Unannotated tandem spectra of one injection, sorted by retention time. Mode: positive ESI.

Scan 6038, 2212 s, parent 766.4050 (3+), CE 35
-----
- 373.254|18
- 445.570|11
- 509.615|75
- 551.448|29
- 552.506|11
- 621.836|11
- 641.070|14
- 679.270|26
- 873.977|19
- 874.772|21
- 899.666|11
- 941.485|13
- 963.466|100
- 964.189|32
- 1017.705|14
- 1018.700|11
- 1076.334|33
- 1280.571|37
- 1281.595|33
- 1942.916|12
- 1946.089|14
- 1990.235|29
-----

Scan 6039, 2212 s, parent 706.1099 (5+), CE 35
-----
- 355.942|19
- 692.419|16
- 694.039|40
- 696.298|14
- 697.394|20
- 877.944|27
- 921.110|12
- 934.374|18
- 940.152|100
- 941.010|22
- 1876.094|48
- 1880.914|14
- 1895.092|12
- 1906.907|21
- 1928.717|75
- 1964.042|13
- 1965.453|35
- 1975.873|14
- 1978.318|19
- 1987.653|11
- 1990.004|61
- 1999.815|22
-----

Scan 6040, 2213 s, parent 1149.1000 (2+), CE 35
-----
- 551.521|22
- 889.672|18
- 941.442|22
- 963.207|34
- 1017.729|100
- 1039.422|14
- 1075.707|26
- 1119.732|15
- 1280.582|70
- 1300.195|24
- 1310.509|21
- 1322.833|31
- 1348.435|46
- 1356.857|40
- 1746.900|42
- 1925.040|60
- 1931.923|70
- 1957.808|20
- 1959.132|34
- 1986.704|14
- 1987.443|42
- 1991.828|15
-----

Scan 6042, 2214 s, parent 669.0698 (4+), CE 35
-----
- 632.543|40
- 640.582|29
- 658.119|70
- 662.394|53
- 811.233|31
- 815.954|27
- 821.500|43
- 830.924|48
- 853.638|59
- 854.558|36
- 859.454|77
- 860.256|100
- 1914.041|49
- 1926.029|61
- 1938.243|40
- 1940.607|33
- 1946.915|29
- 1964.950|68
- 1966.944|61
- 1969.303|76
- 1972.727|77
- 1977.648|91
-----

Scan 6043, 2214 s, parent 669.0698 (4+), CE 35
-----
- 644.885|29
- 645.795|9
- 648.446|9
- 657.927|32
- 658.753|13
- 718.088|9
- 736.036|10
- 788.427|9
- 810.974|15
- 815.830|10
- 830.533|13
- 854.077|27
- 854.809|10
- 859.732|100
- 863.226|10
- 1811.042|17
- 1912.220|11
- 1982.610|80
- 1987.675|48
- 1990.729|16
- 1993.292|9
- 1994.879|26
-----

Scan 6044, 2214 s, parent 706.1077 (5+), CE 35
-----
- 355.966|13
- 687.050|10
- 689.710|14
- 693.771|11
- 694.563|8
- 696.608|19
- 754.853|9
- 849.946|8
- 872.590|11
- 921.127|19
- 934.631|12
- 940.224|100
- 941.486|9
- 1924.468|9
- 1926.373|15
- 1942.032|16
- 1954.929|8
- 1961.773|11
- 1971.037|39
- 1971.920|19
- 1986.374|16
- 1996.495|43
-----

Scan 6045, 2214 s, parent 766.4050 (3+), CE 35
-----
- 373.210|14
- 445.312|10
- 509.504|73
- 551.452|36
- 622.177|22
- 641.256|15
- 679.178|21
- 705.125|10
- 752.372|13
- 874.342|19
- 941.575|10
- 942.667|11
- 963.027|17
- 963.771|100
- 1076.280|33
- 1280.508|37
- 1281.590|44
- 1904.811|12
- 1956.172|12
- 1960.279|15
- 1995.235|14
- 1998.741|16
-----

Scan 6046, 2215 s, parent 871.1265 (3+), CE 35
-----
- 836.388|32
- 1204.316|18
- 1908.255|59
- 1916.945|21
- 1924.181|20
- 1940.368|23
- 1944.194|14
- 1950.513|100
- 1960.387|22
- 1965.184|19
- 1967.419|21
- 1971.337|22
- 1974.126|48
- 1978.630|84
- 1981.621|74
- 1989.275|42
- 1989.961|20
- 1992.264|24
- 1995.170|21
- 1997.793|18
- 1998.994|17
- 1999.639|38
-----

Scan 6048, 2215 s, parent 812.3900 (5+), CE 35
-----
- 761.567|6
- 776.255|5
- 783.322|6
- 785.588|6
- 793.565|5
- 794.680|6
- 897.354|5
- 911.817|5
- 924.265|8
- 1881.076|19
- 1936.757|39
- 1939.056|6
- 1951.592|7
- 1964.444|14
- 1979.664|45
- 1984.950|6
- 1988.224|43
- 1989.736|6
- 1990.782|100
- 1992.083|19
- 1997.466|7
- 1998.165|16
-----

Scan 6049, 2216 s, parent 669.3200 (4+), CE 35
-----
- 644.550|22
- 645.410|18
- 654.300|18
- 655.484|13
- 658.129|58
- 659.017|22
- 811.259|35
- 830.758|31
- 831.542|14
- 850.579|13
- 859.647|100
- 860.317|85
- 1870.953|24
- 1925.215|21
- 1926.831|61
- 1939.361|29
- 1941.182|24
- 1941.977|21
- 1971.331|41
- 1978.741|17
- 1995.383|16
- 1997.555|28
-----

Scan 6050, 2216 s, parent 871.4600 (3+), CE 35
-----
- 509.388|9
- 551.460|20
- 679.017|8
- 687.414|14
- 760.995|9
- 797.987|29
- 836.398|100
- 838.488|8
- 856.473|16
- 859.027|13
- 905.594|9
- 1017.610|28
- 1031.005|21
- 1031.828|11
- 1203.993|13
- 1893.492|21
- 1919.260|23
- 1927.177|8
- 1942.500|57
- 1958.431|8
- 1990.737|20
- 1997.112|40
-----

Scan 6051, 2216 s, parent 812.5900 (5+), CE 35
-----
- 776.037|31
- 785.811|13
- 787.318|10
- 794.582|12
- 800.709|11
- 897.204|23
- 947.142|10
- 965.348|34
- 969.925|42
- 1784.884|17
- 1910.529|12
- 1916.362|15
- 1920.581|21
- 1928.229|13
- 1952.563|14
- 1962.996|16
- 1965.008|49
- 1968.194|100
- 1976.516|16
- 1978.890|26
- 1988.222|88
- 1999.942|9
-----

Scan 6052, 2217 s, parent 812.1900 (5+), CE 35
-----
- 750.144|8
- 761.674|8
- 776.004|18
- 782.541|7
- 785.825|8
- 793.500|8
- 797.805|8
- 919.096|8
- 923.578|7
- 947.410|9
- 951.899|18
- 964.984|13
- 969.674|45
- 1924.917|8
- 1953.172|12
- 1958.331|100
- 1962.501|7
- 1975.910|15
- 1978.751|13
- 1980.172|7
- 1986.996|21
- 1997.481|29
-----

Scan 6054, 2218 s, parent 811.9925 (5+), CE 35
-----
- 757.920|13
- 761.670|13
- 772.388|18
- 775.986|45
- 787.170|11
- 793.906|12
- 914.258|10
- 923.743|15
- 947.459|20
- 951.942|48
- 965.245|55
- 969.738|100
- 1936.477|12
- 1950.825|48
- 1953.366|13
- 1957.307|14
- 1958.354|10
- 1978.428|12
- 1982.460|10
- 1984.834|33
- 1986.881|25
- 1991.809|21
-----

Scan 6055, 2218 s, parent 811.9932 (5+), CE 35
-----
- 775.923|17
- 793.712|11
- 796.320|12
- 797.416|10
- 799.743|10
- 923.657|14
- 951.934|18
- 965.097|31
- 969.725|46
- 1910.893|16
- 1931.094|28
- 1942.690|38
- 1952.250|19
- 1964.682|43
- 1973.585|11
- 1978.854|12
- 1980.777|10
- 1986.651|16
- 1992.600|25
- 1993.437|52
- 1994.227|19
- 1997.329|100
-----

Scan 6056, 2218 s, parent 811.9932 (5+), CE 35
-----
- 735.860|5
- 739.326|4
- 758.093|4
- 761.743|15
- 772.502|8
- 774.367|5
- 776.071|30
- 794.562|7
- 919.427|4
- 923.756|15
- 947.574|29
- 952.040|36
- 965.370|67
- 969.829|100
- 1887.439|13
- 1926.193|22
- 1952.869|9
- 1962.672|5
- 1978.094|4
- 1986.955|11
- 1988.446|15
- 1997.278|13
-----

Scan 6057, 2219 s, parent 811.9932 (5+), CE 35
-----
- 739.327|6
- 761.614|10
- 772.584|14
- 776.136|28
- 799.475|6
- 897.347|6
- 919.334|10
- 923.725|11
- 947.530|24
- 952.124|36
- 952.786|5
- 964.998|6
- 965.624|51
- 969.903|100
- 971.112|4
- 1920.574|14
- 1961.277|12
- 1972.617|4
- 1983.342|22
- 1988.320|18
- 1995.290|5
- 1997.267|5
-----

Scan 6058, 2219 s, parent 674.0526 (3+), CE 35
-----
- 565.793|28
- 566.483|9
- 603.622|49
- 614.996|13
- 634.335|12
- 634.956|11
- 656.114|10
- 788.782|32
- 844.921|17
- 845.742|11
- 847.976|68
- 848.803|54
- 904.833|34
- 951.374|48
- 952.140|11
- 1916.830|11
- 1936.790|9
- 1953.012|10
- 1974.292|100
- 1977.961|50
- 1992.753|43
- 1996.791|10
-----

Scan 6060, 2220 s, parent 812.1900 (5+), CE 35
-----
- 772.208|20
- 775.692|43
- 791.687|11
- 793.729|20
- 794.820|13
- 798.965|12
- 888.800|11
- 923.744|11
- 947.514|23
- 951.927|31
- 965.294|43
- 969.742|100
- 1841.358|13
- 1884.070|14
- 1893.193|84
- 1919.565|31
- 1931.324|30
- 1943.099|32
- 1945.334|29
- 1971.341|63
- 1977.053|10
- 1996.771|15
-----

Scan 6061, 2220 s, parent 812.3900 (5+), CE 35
-----
- 761.816|16
- 772.459|15
- 775.897|38
- 793.721|10
- 798.969|10
- 919.368|10
- 947.520|35
- 951.914|55
- 965.235|59
- 969.703|100
- 1810.137|14
- 1868.255|11
- 1901.093|19
- 1908.316|60
- 1948.153|23
- 1950.672|35
- 1970.521|11
- 1978.199|18
- 1981.078|14
- 1983.145|72
- 1984.227|9
- 1995.056|29
-----

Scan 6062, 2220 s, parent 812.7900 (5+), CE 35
-----
- 761.845|14
- 772.374|3
- 776.103|27
- 776.922|4
- 785.444|5
- 923.644|9
- 924.284|3
- 947.324|10
- 952.266|28
- 965.399|40
- 966.141|3
- 969.886|100
- 1925.465|4
- 1936.257|5
- 1946.672|9
- 1948.428|17
- 1953.332|17
- 1968.219|4
- 1977.499|27
- 1979.289|6
- 1990.212|13
- 1999.467|17
-----

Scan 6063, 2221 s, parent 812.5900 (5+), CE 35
-----
- 758.093|5
- 772.514|5
- 776.294|10
- 919.294|5
- 947.716|10
- 952.007|13
- 965.377|21
- 969.860|44
- 1875.878|6
- 1895.921|4
- 1937.797|4
- 1951.974|4
- 1954.286|4
- 1958.360|44
- 1974.173|6
- 1977.246|10
- 1978.908|4
- 1984.385|9
- 1985.391|11
- 1992.693|100
- 1994.393|7
- 1997.314|9
-----

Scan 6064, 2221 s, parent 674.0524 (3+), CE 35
-----
- 563.901|9
- 565.713|50
- 603.554|53
- 656.139|13
- 662.179|21
- 788.622|14
- 789.293|13
- 792.334|10
- 839.417|10
- 845.403|17
- 848.222|100
- 904.602|31
- 905.309|18
- 951.347|46
- 1924.086|10
- 1949.517|10
- 1961.353|14
- 1965.092|16
- 1981.200|10
- 1987.617|21
- 1989.815|42
- 1996.106|48
-----

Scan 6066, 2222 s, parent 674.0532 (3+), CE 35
-----
- 565.937|28
- 603.596|39
- 634.372|13
- 656.613|9
- 662.562|11
- 788.403|17
- 789.050|9
- 792.563|11
- 839.090|8
- 844.980|16
- 845.729|10
- 848.237|100
- 866.096|9
- 904.546|19
- 905.219|18
- 951.424|49
- 1889.204|9
- 1963.829|7
- 1978.102|18
- 1983.142|9
- 1988.721|31
- 1999.536|7
-----

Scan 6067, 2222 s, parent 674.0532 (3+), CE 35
-----
- 565.805|33
- 603.611|41
- 615.052|14
- 634.754|22
- 656.090|12
- 658.740|8
- 788.459|14
- 789.138|13
- 792.502|9
- 845.219|15
- 848.291|100
- 849.092|16
- 904.710|33
- 951.325|33
- 952.283|11
- 1884.070|14
- 1913.259|10
- 1939.109|9
- 1949.800|9
- 1956.531|45
- 1990.953|12
- 1991.927|10
-----

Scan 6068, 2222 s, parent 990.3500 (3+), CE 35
-----
- 937.163|23
- 942.828|49
- 951.887|22
- 962.478|22
- 968.987|100
- 969.617|69
- 975.096|30
- 1345.800|23
- 1346.843|25
- 1365.714|24
- 1370.466|21
- 1378.761|61
- 1379.540|52
- 1392.235|39
- 1936.105|52
- 1938.499|75
- 1941.668|45
- 1948.537|64
- 1959.622|24
- 1965.014|44
- 1968.301|94
- 1988.645|40
-----

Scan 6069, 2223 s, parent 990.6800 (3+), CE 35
-----
- 920.661|21
- 936.163|23
- 937.849|21
- 943.072|50
- 952.068|47
- 960.208|35
- 963.467|33
- 969.170|100
- 969.879|49
- 975.302|54
- 975.986|29
- 1364.958|20
- 1370.156|19
- 1371.130|33
- 1378.836|67
- 1379.576|50
- 1380.193|38
- 1391.844|44
- 1392.869|38
- 1937.745|72
- 1970.167|45
- 1973.127|19
-----

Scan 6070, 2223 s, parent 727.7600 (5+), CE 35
-----
- 684.050|30
- 697.461|24
- 705.356|34
- 707.202|24
- 709.618|36
- 711.754|32
- 712.605|28
- 713.822|41
- 714.966|62
- 715.651|72
- 717.149|43
- 719.045|100
- 781.028|24
- 798.513|27
- 801.368|24
- 805.793|63
- 854.737|24
- 872.161|30
- 876.588|24
- 881.056|47
- 1963.356|41
- 1989.507|24
-----

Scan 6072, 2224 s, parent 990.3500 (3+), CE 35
-----
- 937.604|15
- 943.301|15
- 950.849|21
- 952.165|22
- 968.851|33
- 975.494|43
- 1282.146|15
- 1370.667|21
- 1378.927|32
- 1379.633|34
- 1392.193|24
- 1902.339|16
- 1911.363|100
- 1913.780|60
- 1941.734|13
- 1954.513|25
- 1969.368|58
- 1972.510|31
- 1983.875|13
- 1989.517|44
- 1990.865|22
- 1995.402|60
-----

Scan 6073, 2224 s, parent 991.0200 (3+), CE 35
-----
- 905.281|15
- 920.024|21
- 928.423|17
- 936.118|15
- 943.110|30
- 952.045|19
- 959.626|15
- 960.625|15
- 969.279|80
- 970.091|27
- 975.629|42
- 1370.754|14
- 1371.456|15
- 1378.604|25
- 1379.305|30
- 1380.310|26
- 1391.711|14
- 1392.852|25
- 1885.627|37
- 1923.772|16
- 1929.427|13
- 1981.870|100
-----

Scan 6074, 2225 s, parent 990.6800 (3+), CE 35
-----
- 928.445|16
- 937.233|23
- 943.088|38
- 952.049|32
- 953.055|21
- 959.773|24
- 969.274|96
- 975.229|27
- 976.050|40
- 1357.750|20
- 1370.337|23
- 1371.440|20
- 1378.777|41
- 1379.779|56
- 1380.917|21
- 1392.823|33
- 1882.815|42
- 1911.248|38
- 1918.646|61
- 1968.939|29
- 1987.449|100
- 1991.546|27
-----

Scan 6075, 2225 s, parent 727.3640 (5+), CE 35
-----
- 684.005|17
- 698.403|18
- 701.368|18
- 704.995|31
- 707.076|20
- 709.090|21
- 713.553|26
- 715.301|80
- 716.120|31
- 717.273|32
- 719.120|100
- 805.258|25
- 805.860|78
- 831.085|27
- 844.663|18
- 854.714|31
- 871.947|26
- 880.629|21
- 881.424|19
- 1900.940|17
- 1933.707|37
- 1981.045|25
-----

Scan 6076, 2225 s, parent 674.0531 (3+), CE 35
-----
- 603.553|34
- 662.683|14
- 848.025|30
- 848.838|16
- 904.828|21
- 951.175|33
- 1836.132|100
- 1892.865|28
- 1918.337|30
- 1925.179|24
- 1926.359|15
- 1943.880|21
- 1950.519|14
- 1952.670|51
- 1978.210|23
- 1985.809|26
- 1987.484|23
- 1989.124|29
- 1989.749|15
- 1998.004|20
- 1998.817|87
- 1999.489|28
-----

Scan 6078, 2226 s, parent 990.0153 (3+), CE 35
-----
- 919.860|13
- 936.131|12
- 938.147|12
- 942.505|20
- 943.299|15
- 952.059|22
- 959.506|14
- 969.055|43
- 969.865|14
- 975.180|24
- 976.018|23
- 1370.659|16
- 1371.705|13
- 1378.905|35
- 1379.806|29
- 1391.670|31
- 1917.084|19
- 1924.920|18
- 1990.094|11
- 1990.940|11
- 1997.147|100
- 1999.269|12
-----

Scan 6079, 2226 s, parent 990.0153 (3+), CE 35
-----
- 910.608|16
- 928.441|20
- 942.604|15
- 943.302|21
- 951.749|21
- 959.842|27
- 969.123|100
- 974.892|20
- 975.719|28
- 1364.723|15
- 1370.317|19
- 1371.077|20
- 1378.914|44
- 1379.721|43
- 1391.835|23
- 1926.283|16
- 1930.108|16
- 1947.777|23
- 1982.083|16
- 1986.718|16
- 1989.453|18
- 1995.779|15
-----

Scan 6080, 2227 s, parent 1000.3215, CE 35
-----
- 970.269|39
- 973.793|38
- 982.101|100
- 988.155|38
-----

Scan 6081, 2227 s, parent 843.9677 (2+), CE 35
-----
- 551.457|46
- 552.461|16
- 670.385|96
- 671.501|22
- 762.922|14
- 771.118|12
- 776.113|16
- 780.542|11
- 798.633|12
- 820.710|12
- 824.983|16
- 827.018|14
- 889.537|16
- 1017.035|12
- 1017.719|100
- 1018.697|53
- 1136.579|50
- 1137.632|29
- 1242.921|14
- 1333.705|15
- 1356.851|52
- 1357.969|13
-----

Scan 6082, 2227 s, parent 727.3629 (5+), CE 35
-----
- 708.923|44
- 709.729|46
- 713.665|44
- 715.816|53
- 716.978|49
- 805.768|100
- 831.273|52
- 1802.108|62
- 1887.157|64
- 1898.835|76
- 1938.436|57
- 1940.862|48
- 1947.639|45
- 1954.979|82
- 1959.562|77
- 1962.191|42
- 1969.564|65
- 1970.379|82
- 1983.294|92
- 1995.735|60
- 1997.354|48
- 1999.261|60
-----

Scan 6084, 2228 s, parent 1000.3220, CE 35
-----
- 982.288|92
- 983.992|65
- 984.866|100
-----

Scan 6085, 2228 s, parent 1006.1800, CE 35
-----
- 974.288|100
- 987.859|76
- 990.091|58
-----

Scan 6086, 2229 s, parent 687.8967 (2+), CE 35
-----
- 358.286|33
- 551.436|70
- 552.485|13
- 621.729|13
- 662.494|14
- 666.406|10
- 667.233|17
- 668.039|10
- 669.401|19
- 670.506|9
- 671.767|10
- 674.672|9
- 745.922|10
- 776.716|14
- 824.424|56
- 825.462|19
- 835.092|20
- 835.967|11
- 889.555|22
- 1017.659|100
- 1018.737|38
- 1020.665|10
-----

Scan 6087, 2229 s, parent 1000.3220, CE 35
-----
- 931.569|57
- 961.933|100
- 979.451|60
- 984.216|86
-----

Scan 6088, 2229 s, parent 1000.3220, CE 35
-----
- 969.456|90
- 982.482|79
- 984.128|100
- 984.903|86
-----

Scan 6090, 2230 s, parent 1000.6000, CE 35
-----
- 979.517|47
- 981.691|78
- 982.650|79
- 984.432|100
- 985.864|85
-----

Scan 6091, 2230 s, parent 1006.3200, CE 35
-----
- 962.893|100
-----

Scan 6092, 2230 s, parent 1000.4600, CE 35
-----
- 982.071|64
- 984.150|100
-----

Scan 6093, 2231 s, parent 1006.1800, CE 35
-----
- 986.263|47
- 992.274|100
-----

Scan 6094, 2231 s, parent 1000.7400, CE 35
-----
- 962.230|29
- 973.589|29
- 985.489|100
-----

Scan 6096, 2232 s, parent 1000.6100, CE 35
-----
- 975.222|43
- 982.291|39
- 984.352|100
-----

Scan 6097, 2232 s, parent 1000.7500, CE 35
-----
- 984.265|100
-----

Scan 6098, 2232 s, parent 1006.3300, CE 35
-----
- 973.339|100
- 992.309|89
-----

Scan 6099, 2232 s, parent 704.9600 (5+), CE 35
-----
- 673.073|18
- 675.108|27
- 678.151|30
- 678.772|51
- 684.089|83
- 685.721|28
- 690.521|16
- 692.929|26
- 695.794|27
- 696.508|49
- 780.854|17
- 798.514|41
- 805.740|100
- 814.970|18
- 815.953|25
- 819.945|20
- 830.482|21
- 848.694|17
- 850.359|17
- 856.580|64
- 857.479|16
- 1899.847|20
-----

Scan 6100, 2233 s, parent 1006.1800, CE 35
-----
- 981.873|66
- 985.940|55
- 992.094|100
-----

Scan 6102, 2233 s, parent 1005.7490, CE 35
-----
- 978.438|43
- 987.364|52
- 988.029|43
- 989.949|100
- 993.671|42
- 995.029|44
-----

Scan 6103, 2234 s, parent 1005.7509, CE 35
-----
- 974.087|36
- 989.833|100
- 990.665|41
- 991.476|45
-----

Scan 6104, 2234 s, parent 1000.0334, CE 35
-----
- 980.059|71
- 984.263|100
- 986.353|72
-----

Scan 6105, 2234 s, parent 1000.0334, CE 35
-----
- 981.949|100
- 984.224|98
-----

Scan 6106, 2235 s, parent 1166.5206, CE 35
-----
- 1142.274|49
- 1145.511|100
- 1148.030|90
- 1149.400|43
- 1150.965|42
- 1152.353|79
-----

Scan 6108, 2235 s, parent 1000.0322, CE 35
-----
- 982.452|100
- 984.081|76
- 986.558|92
-----

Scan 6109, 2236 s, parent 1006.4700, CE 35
-----
- 994.106|100
-----

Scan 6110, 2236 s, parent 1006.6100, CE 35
-----
- 990.741|100
- 993.476|46
-----

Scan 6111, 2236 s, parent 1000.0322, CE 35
-----
- 971.745|55
- 981.962|89
- 984.154|100
- 988.436|69
-----

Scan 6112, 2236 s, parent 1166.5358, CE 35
-----
- 1129.573|90
- 1137.227|50
- 1143.541|50
- 1144.749|100
- 1145.714|82
- 1148.525|57
- 1149.512|70
- 1152.263|85
-----

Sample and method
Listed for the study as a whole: food metagenome, blank sample
Acquired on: LTQ-FT (Thermo Fisher Scientific)
Run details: organism: food metagenome; food: Bread
Title: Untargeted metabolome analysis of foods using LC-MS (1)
